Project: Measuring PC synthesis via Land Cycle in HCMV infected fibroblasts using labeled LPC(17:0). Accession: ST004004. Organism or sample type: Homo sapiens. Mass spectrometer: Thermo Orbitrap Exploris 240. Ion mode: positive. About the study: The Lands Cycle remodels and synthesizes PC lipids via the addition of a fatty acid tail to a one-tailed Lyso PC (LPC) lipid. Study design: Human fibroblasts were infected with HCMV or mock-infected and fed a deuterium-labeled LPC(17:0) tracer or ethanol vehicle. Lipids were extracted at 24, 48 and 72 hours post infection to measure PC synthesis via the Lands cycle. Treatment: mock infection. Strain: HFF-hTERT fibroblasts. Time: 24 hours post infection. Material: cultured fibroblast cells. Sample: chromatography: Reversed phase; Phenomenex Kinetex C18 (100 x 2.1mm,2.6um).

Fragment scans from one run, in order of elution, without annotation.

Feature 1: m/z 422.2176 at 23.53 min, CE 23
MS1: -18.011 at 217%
mz|RA
202.066|1.00
171.927|0.71
271.745|0.69
191.196|0.69
112.137|0.64
248.281|0.63
378.162|0.61

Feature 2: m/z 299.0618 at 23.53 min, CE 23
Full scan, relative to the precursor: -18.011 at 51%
mz|RA
299.064|1.00
117.107|0.71
66.088|0.68
141.036|0.67

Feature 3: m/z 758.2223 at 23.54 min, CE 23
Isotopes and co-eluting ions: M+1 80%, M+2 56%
mz|RA
299.062|1.00
429.089|0.72
503.107|0.56
355.070|0.50
415.037|0.43
359.028|0.35
281.051|0.33
239.095|0.17
221.085|0.16
167.056|0.14

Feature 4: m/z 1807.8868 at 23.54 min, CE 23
mz|RA
161.776|1.00
937.328|0.95
264.756|0.95

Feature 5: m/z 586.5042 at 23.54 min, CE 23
mz|RA
93.905|1.00
129.520|0.92
67.990|0.90
222.920|0.86
88.612|0.84
99.245|0.82
77.622|0.81

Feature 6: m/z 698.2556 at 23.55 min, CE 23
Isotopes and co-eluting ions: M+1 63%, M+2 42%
mz|RA
295.103|1.00
369.121|1.00
239.095|0.81
221.085|0.69
166.060|0.64
315.878|0.64
649.466|0.64
567.306|0.60
91.001|0.57

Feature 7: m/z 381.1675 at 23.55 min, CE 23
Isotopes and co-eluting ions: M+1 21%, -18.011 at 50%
mz|RA
381.168|1.00
202.066|0.12
368.441|0.08
130.045|0.07
369.136|0.07
132.900|0.07
50.003|0.06
188.063|0.06
253.993|0.06
98.057|0.06

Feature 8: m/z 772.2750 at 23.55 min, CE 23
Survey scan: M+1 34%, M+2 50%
mz|RA
202.089|1.00
239.097|0.81
107.967|0.66
245.721|0.61
369.121|0.57
161.067|0.52
466.999|0.51
444.818|0.50

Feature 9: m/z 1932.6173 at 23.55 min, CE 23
mz|RA
202.089|1.00
1225.214|0.71
635.954|0.62
417.390|0.60
341.004|0.56
181.013|0.55
481.767|0.54
458.815|0.54

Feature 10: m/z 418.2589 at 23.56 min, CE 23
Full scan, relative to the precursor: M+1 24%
mz|RA
374.692|1.00
282.904|0.89
350.892|0.82
301.083|0.79
67.911|0.76
214.786|0.75
86.890|0.75
376.656|0.72
60.961|0.71
134.161|0.70

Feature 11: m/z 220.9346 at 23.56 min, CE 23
mz|RA
90.977|1.00
69.503|0.20
90.010|0.15
54.556|0.15
79.223|0.14
194.637|0.14
213.515|0.13
53.448|0.13
81.517|0.13

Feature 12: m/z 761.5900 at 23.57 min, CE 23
mz|RA
299.063|1.00
301.062|0.91
184.073|0.86
417.035|0.79
202.089|0.78
300.063|0.76
357.068|0.74
282.053|0.69
506.107|0.69
239.096|0.69

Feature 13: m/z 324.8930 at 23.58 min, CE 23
mz|RA
202.066|1.00
138.704|0.65
305.677|0.60
90.181|0.59
55.573|0.58
134.401|0.57
70.457|0.54
103.543|0.54
143.789|0.53

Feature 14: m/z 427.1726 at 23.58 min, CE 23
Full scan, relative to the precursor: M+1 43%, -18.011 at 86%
mz|RA
427.173|1.00
201.233|0.21
229.926|0.17
146.080|0.16
118.008|0.16
254.878|0.15

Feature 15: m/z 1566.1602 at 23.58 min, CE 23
mz|RA
202.089|1.00
233.458|0.93
291.938|0.79
738.986|0.79
1359.103|0.78
259.062|0.75
444.435|0.74
222.399|0.71
151.250|0.70
378.834|0.70

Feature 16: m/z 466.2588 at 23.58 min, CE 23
mz|RA
202.066|1.00
118.865|0.62
267.107|0.54
127.955|0.53
72.090|0.52
99.026|0.51
210.787|0.49
229.850|0.49
283.732|0.49
233.190|0.49

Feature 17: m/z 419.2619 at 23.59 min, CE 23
mz|RA
202.089|1.00
282.905|0.65
89.016|0.52
168.821|0.50
250.863|0.46
215.839|0.46

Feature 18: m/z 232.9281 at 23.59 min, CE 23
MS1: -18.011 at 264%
mz|RA
232.928|1.00
88.978|0.94
182.177|0.78
96.028|0.76
207.813|0.74
82.946|0.72
207.051|0.72
74.022|0.68
105.935|0.68

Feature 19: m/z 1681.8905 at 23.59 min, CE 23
mz|RA
202.066|1.00
883.792|0.66
1642.398|0.66
175.965|0.66
636.449|0.64
654.620|0.63
870.768|0.63
345.280|0.62
352.327|0.61
650.291|0.60

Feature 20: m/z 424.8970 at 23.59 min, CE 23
mz|RA
202.066|1.00
356.848|0.76
145.001|0.62
56.982|0.58
62.068|0.58
216.123|0.55
119.067|0.49

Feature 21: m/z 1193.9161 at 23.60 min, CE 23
mz|RA
202.089|1.00
317.255|0.67
471.321|0.62
592.366|0.61
141.001|0.58
130.850|0.57
255.149|0.56
576.354|0.54

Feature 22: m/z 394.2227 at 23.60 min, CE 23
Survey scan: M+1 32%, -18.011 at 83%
mz|RA
321.209|1.00
79.008|0.98
61.989|0.93
91.931|0.85

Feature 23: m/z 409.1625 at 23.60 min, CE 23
mz|RA
409.163|1.00
318.792|0.28
237.813|0.21
61.918|0.20
53.037|0.20
225.965|0.19
59.074|0.18

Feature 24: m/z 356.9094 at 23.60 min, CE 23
mz|RA
351.193|1.00
57.900|0.96
58.988|0.94
218.996|0.89

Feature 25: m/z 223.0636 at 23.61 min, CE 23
mz|RA
223.064|1.00
202.089|0.30
103.966|0.16
55.069|0.16
157.951|0.15

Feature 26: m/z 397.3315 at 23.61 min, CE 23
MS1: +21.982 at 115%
mz|RA
397.332|1.00
71.192|0.23
119.558|0.22
119.817|0.21
104.769|0.21
164.733|0.21
54.645|0.21
127.112|0.21
151.987|0.19
78.438|0.18

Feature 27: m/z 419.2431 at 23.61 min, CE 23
mz|RA
282.904|1.00
350.894|0.94
171.172|0.73
110.886|0.70
90.976|0.67
127.105|0.67
239.753|0.60

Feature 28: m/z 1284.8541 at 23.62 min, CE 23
mz|RA
216.225|1.00
433.849|0.96
143.046|0.95
585.772|0.93
187.970|0.92
397.243|0.87

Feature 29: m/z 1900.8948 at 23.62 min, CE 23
mz|RA
350.376|1.00
1054.489|0.99
237.036|0.98
323.717|0.98
678.208|0.94
1258.992|0.92
1482.721|0.91
271.535|0.87
834.209|0.87
785.927|0.85

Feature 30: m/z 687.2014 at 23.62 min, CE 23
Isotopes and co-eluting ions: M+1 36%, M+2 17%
mz|RA
432.088|1.00
431.087|0.95
430.089|0.89
358.068|0.58
356.069|0.41
360.028|0.37
429.090|0.36
355.070|0.35
357.069|0.30
489.101|0.28

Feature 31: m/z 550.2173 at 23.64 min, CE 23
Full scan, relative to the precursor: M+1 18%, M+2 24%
mz|RA
69.088|1.00
71.023|0.96
219.096|0.94
97.919|0.92
420.298|0.92
108.923|0.92
425.967|0.91
471.872|0.89
179.080|0.83
343.399|0.82

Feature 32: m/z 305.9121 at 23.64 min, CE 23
mz|RA
87.073|1.00
141.027|0.90
164.019|0.79
154.913|0.76

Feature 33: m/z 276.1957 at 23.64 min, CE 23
mz|RA
234.186|1.00
152.806|0.94
136.880|0.90
276.197|0.89
88.073|0.73

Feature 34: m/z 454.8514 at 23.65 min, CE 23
mz|RA
52.576|1.00
240.707|0.98
61.783|0.95
154.345|0.95
82.424|0.90
72.727|0.85
214.651|0.85
55.564|0.83
356.116|0.81
51.028|0.80

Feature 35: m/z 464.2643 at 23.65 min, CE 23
mz|RA
70.527|1.00
302.363|0.92
107.025|0.89
51.265|0.88
71.498|0.87
96.639|0.84
193.315|0.79
291.256|0.78

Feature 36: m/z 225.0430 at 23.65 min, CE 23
mz|RA
225.043|1.00
202.066|0.48

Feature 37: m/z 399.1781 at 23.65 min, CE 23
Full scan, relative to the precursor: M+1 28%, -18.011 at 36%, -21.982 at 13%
mz|RA
399.178|1.00
396.932|0.03
218.985|0.03
236.224|0.02
298.769|0.02
124.923|0.02

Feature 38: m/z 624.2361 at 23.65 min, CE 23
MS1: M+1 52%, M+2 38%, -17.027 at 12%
mz|RA
295.104|1.00
221.083|0.70
589.233|0.62
301.828|0.62
372.383|0.60
89.029|0.55
144.023|0.51

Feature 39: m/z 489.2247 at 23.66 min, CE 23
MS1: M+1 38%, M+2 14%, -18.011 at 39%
mz|RA
489.225|1.00
481.415|0.10
132.835|0.09
130.854|0.09
215.215|0.09

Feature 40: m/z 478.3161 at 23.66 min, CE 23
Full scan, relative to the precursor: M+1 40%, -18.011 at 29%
mz|RA
202.089|1.00
202.066|1.00
166.826|0.58
168.144|0.50
196.179|0.49
235.137|0.47

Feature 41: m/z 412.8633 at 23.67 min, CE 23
mz|RA
104.000|1.00
78.875|1.00
103.968|0.91
389.215|0.90

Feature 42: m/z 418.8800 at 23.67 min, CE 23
mz|RA
350.892|1.00
150.414|0.61
51.757|0.59
67.747|0.57
288.922|0.56
354.572|0.56
118.628|0.55
103.492|0.53
241.955|0.52
97.390|0.48

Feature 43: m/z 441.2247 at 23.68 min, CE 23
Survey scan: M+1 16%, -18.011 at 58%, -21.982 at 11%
mz|RA
441.225|1.00
69.917|0.05
197.844|0.04

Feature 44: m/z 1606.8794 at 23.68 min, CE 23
mz|RA
202.089|1.00
789.995|0.77
283.192|0.71
154.165|0.67
748.169|0.67

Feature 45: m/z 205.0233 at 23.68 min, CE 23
mz|RA
205.023|1.00
88.978|0.19
176.894|0.15
176.992|0.14
91.061|0.14

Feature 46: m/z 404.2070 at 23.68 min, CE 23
mz|RA
202.089|1.00
53.060|0.69
66.009|0.66
73.102|0.65
79.995|0.64
78.087|0.63
113.880|0.62
83.885|0.60
169.981|0.58
85.871|0.56

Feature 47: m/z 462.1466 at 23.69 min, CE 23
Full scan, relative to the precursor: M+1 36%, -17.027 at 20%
mz|RA
233.821|1.00
232.850|0.99
137.145|0.97
53.939|0.96
67.949|0.95

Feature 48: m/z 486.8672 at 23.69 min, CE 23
mz|RA
407.091|1.00
410.729|0.79
151.853|0.78
452.428|0.77
71.916|0.76
98.136|0.69

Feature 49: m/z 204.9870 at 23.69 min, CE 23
mz|RA
204.987|1.00
202.066|0.19
88.978|0.17
91.028|0.16
104.863|0.12

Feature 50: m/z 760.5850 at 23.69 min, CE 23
mz|RA
299.061|1.00
431.086|0.72
505.106|0.66
417.036|0.54
429.089|0.54
301.060|0.53
300.063|0.46
281.052|0.46
184.073|0.38
430.089|0.31

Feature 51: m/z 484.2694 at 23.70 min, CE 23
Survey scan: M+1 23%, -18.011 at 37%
mz|RA
103.870|1.00
99.867|0.93
484.275|0.92
333.758|0.79
79.997|0.78

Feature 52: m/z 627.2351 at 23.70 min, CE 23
mz|RA
160.020|1.00
104.003|0.87
294.745|0.87
246.806|0.87

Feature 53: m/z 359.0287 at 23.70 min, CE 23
mz|RA
94.110|1.00
293.915|0.89
86.957|0.89
152.817|0.82
167.060|0.81

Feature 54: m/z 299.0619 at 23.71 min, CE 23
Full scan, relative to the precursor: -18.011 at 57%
mz|RA
99.027|1.00
256.216|0.94
109.910|0.86
67.005|0.84
60.081|0.83
246.885|0.82
51.952|0.81

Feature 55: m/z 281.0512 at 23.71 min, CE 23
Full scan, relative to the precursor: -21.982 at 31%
mz|RA
281.052|1.00
118.362|0.58
237.691|0.57
123.236|0.55
193.472|0.53
84.151|0.51
102.022|0.50
101.482|0.46

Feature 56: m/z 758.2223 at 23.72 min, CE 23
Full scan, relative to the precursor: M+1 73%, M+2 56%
mz|RA
299.062|1.00
429.089|0.63
503.108|0.54
355.070|0.45
415.036|0.44
359.028|0.37
281.051|0.29
239.095|0.22
295.104|0.18
225.044|0.13

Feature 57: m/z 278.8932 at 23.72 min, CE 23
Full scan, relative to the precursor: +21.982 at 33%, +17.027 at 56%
mz|RA
131.027|1.00
190.022|0.93
172.155|0.83
197.874|0.78
79.021|0.74

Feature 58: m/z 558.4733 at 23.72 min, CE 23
mz|RA
251.013|1.00
77.202|1.00
82.235|0.98
60.527|0.97
75.956|0.95
74.498|0.95
251.585|0.95
122.498|0.93
79.636|0.91
222.509|0.90

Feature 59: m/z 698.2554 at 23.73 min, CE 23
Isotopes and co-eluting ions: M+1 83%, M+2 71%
mz|RA
202.089|1.00
369.122|0.92
239.095|0.77
295.103|0.77
300.153|0.69
221.084|0.60
332.743|0.59
191.782|0.56
223.799|0.50

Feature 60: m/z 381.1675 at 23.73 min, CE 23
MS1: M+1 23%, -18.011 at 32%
mz|RA
381.167|1.00
366.732|0.08
58.918|0.08
80.896|0.07
376.822|0.06

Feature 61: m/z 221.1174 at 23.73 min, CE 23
mz|RA
221.117|1.00
90.977|0.41
117.152|0.06
167.096|0.06
194.095|0.06

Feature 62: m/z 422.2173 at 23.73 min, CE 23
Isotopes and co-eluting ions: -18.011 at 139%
mz|RA
202.089|1.00
57.167|0.64
197.392|0.61
100.913|0.59
330.634|0.58
302.397|0.55
356.840|0.52
157.280|0.52
65.574|0.49
53.212|0.47

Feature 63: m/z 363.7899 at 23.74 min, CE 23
mz|RA
202.066|1.00
157.102|0.63
66.796|0.60
123.694|0.54
82.316|0.50

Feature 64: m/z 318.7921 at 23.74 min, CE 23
mz|RA
88.978|1.00
224.100|0.69
206.930|0.69
73.024|0.65
118.067|0.61

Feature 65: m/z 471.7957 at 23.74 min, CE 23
mz|RA
345.348|1.00
280.036|0.90
126.886|0.90

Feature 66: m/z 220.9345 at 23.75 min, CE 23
mz|RA
90.977|1.00
202.066|0.26
69.922|0.14
203.144|0.14
76.992|0.14
61.998|0.13
76.906|0.13

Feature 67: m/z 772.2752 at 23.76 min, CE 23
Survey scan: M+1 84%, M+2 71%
mz|RA
577.788|1.00
305.831|0.98
471.382|0.98
689.104|0.89
224.111|0.85
694.795|0.85
461.953|0.84
280.350|0.84
193.245|0.84
504.106|0.81

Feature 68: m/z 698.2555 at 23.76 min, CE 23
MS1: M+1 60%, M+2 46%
mz|RA
317.737|1.00
136.889|0.89
265.783|0.85
229.249|0.81
400.437|0.76

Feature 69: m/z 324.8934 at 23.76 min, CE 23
mz|RA
72.451|1.00
147.995|0.98
75.215|0.97
52.578|0.84
218.423|0.81
112.111|0.80
50.279|0.78
55.442|0.73
166.603|0.73
263.586|0.72

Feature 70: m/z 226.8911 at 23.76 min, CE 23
mz|RA
202.066|1.00
51.953|0.55
226.891|0.55
155.122|0.54
201.090|0.52

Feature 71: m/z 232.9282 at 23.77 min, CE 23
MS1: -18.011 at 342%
mz|RA
232.928|1.00
202.066|0.75
122.942|0.43
127.969|0.42
224.911|0.42
102.088|0.39
94.130|0.38

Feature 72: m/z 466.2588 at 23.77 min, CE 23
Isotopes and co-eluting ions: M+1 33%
mz|RA
294.218|1.00
54.972|0.93
317.972|0.89
185.775|0.83
134.952|0.78

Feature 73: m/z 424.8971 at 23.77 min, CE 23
mz|RA
356.850|1.00
59.028|0.77
113.960|0.71
406.259|0.71

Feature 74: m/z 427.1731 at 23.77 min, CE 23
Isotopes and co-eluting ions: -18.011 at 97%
mz|RA
427.173|1.00
110.059|0.23
163.957|0.23
222.237|0.22
413.026|0.22
119.126|0.22
387.986|0.21

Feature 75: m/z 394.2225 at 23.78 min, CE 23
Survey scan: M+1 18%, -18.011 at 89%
mz|RA
325.981|1.00
116.842|0.96
90.052|0.94
206.234|0.93
357.434|0.92
212.044|0.88
229.148|0.85

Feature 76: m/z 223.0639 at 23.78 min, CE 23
mz|RA
223.064|1.00
193.069|0.13
112.906|0.12
67.000|0.12

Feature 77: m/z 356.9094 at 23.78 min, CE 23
mz|RA
64.933|1.00
287.008|0.98
92.074|0.88
324.006|0.86
132.872|0.84
324.163|0.84
231.205|0.80

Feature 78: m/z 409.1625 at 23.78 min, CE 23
mz|RA
409.162|1.00
220.156|0.22
387.665|0.22
157.172|0.22

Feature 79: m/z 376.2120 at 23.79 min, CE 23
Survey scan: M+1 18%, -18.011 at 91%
mz|RA
103.130|1.00
326.942|0.92
93.087|0.90
79.055|0.87
62.055|0.82

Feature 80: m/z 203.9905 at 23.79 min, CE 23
mz|RA
203.991|1.00
202.089|0.25
177.783|0.12

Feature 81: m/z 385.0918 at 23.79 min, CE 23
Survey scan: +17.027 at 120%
mz|RA
385.092|1.00
199.834|0.16
82.058|0.14
71.940|0.14
155.098|0.13
121.017|0.13
51.980|0.13
105.932|0.12

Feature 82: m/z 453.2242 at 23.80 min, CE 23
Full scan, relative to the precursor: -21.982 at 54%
mz|RA
453.223|1.00
358.172|0.46
224.193|0.41
72.943|0.40
319.941|0.38
394.124|0.37
52.058|0.36
99.864|0.35

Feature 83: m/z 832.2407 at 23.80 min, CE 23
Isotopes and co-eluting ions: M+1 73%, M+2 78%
mz|RA
355.070|1.00
299.062|0.31
429.089|0.14
221.085|0.13
415.035|0.13
202.089|0.13
281.050|0.11
359.029|0.11
675.136|0.08
503.106|0.08

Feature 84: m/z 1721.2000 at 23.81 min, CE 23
mz|RA
202.089|1.00
1217.730|0.62
419.370|0.62
775.103|0.59
1524.199|0.59
1352.350|0.58
799.203|0.50
492.894|0.48

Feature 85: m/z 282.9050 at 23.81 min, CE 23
mz|RA
202.066|1.00
231.025|0.56
217.744|0.54
232.929|0.51
236.277|0.51
250.911|0.48
100.082|0.46
122.840|0.46

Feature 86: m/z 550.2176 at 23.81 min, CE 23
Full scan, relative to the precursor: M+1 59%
mz|RA
527.049|1.00
401.275|0.80
102.971|0.77
235.147|0.76
102.967|0.73
266.049|0.68

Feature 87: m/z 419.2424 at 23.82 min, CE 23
mz|RA
282.905|1.00
402.740|0.86
168.954|0.73
160.912|0.71
84.900|0.67
200.882|0.66
194.046|0.65
134.893|0.65
131.987|0.63
140.164|0.63

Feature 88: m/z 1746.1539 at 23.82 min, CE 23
mz|RA
254.491|1.00
454.625|0.94
970.588|0.89

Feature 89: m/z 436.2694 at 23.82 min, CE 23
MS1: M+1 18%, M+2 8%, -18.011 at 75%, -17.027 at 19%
mz|RA
202.089|1.00
264.848|0.62
383.708|0.55
366.080|0.54
374.815|0.53
305.305|0.52
52.073|0.52
216.977|0.52
129.833|0.49
335.124|0.49

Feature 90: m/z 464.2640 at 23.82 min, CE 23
mz|RA
203.085|1.00
273.757|0.23
447.350|0.22
75.901|0.22
355.962|0.22
239.241|0.21
151.942|0.21
51.066|0.21
155.980|0.20
161.068|0.18

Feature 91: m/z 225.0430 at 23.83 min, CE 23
mz|RA
225.043|1.00
137.835|0.26
153.894|0.23

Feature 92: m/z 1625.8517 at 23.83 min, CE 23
mz|RA
230.812|1.00
158.624|0.98
308.748|0.94
705.504|0.94
763.942|0.92
820.141|0.90
456.265|0.90
238.627|0.89

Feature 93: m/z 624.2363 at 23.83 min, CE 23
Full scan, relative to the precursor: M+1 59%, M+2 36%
mz|RA
273.935|1.00
442.426|1.00
103.990|0.99
521.090|0.95
273.089|0.94
195.858|0.90
399.286|0.86
358.892|0.85
106.002|0.85
99.105|0.79

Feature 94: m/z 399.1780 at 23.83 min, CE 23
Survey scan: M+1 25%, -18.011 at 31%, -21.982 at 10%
mz|RA
399.177|1.00
195.208|0.02
110.893|0.02
282.797|0.02

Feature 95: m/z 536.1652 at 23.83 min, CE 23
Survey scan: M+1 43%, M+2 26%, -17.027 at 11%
mz|RA
299.062|1.00
503.108|0.49
281.051|0.39
415.035|0.34
329.691|0.27
232.887|0.24
165.884|0.24

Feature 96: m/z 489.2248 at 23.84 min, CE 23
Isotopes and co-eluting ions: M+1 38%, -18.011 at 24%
mz|RA
489.225|1.00
141.945|0.09
94.982|0.07
191.785|0.07
53.973|0.07
116.865|0.07
132.053|0.06

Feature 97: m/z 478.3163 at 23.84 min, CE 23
mz|RA
435.474|1.00
77.742|0.84
111.819|0.80
68.534|0.69
54.106|0.69
140.892|0.68
58.759|0.67
119.448|0.66
88.963|0.64

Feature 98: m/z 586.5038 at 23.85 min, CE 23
mz|RA
127.163|1.00
158.196|0.92
293.195|0.89
313.885|0.88
529.535|0.87
320.020|0.85
540.928|0.84

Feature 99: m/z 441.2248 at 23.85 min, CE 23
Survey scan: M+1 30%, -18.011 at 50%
mz|RA
441.225|1.00
55.086|0.06
216.769|0.05
339.360|0.05
291.315|0.05
362.746|0.05
171.831|0.05
102.979|0.04

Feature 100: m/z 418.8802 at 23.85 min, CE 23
mz|RA
202.089|1.00
350.892|0.72
282.906|0.66
296.845|0.57
208.107|0.53
53.919|0.46
178.063|0.44
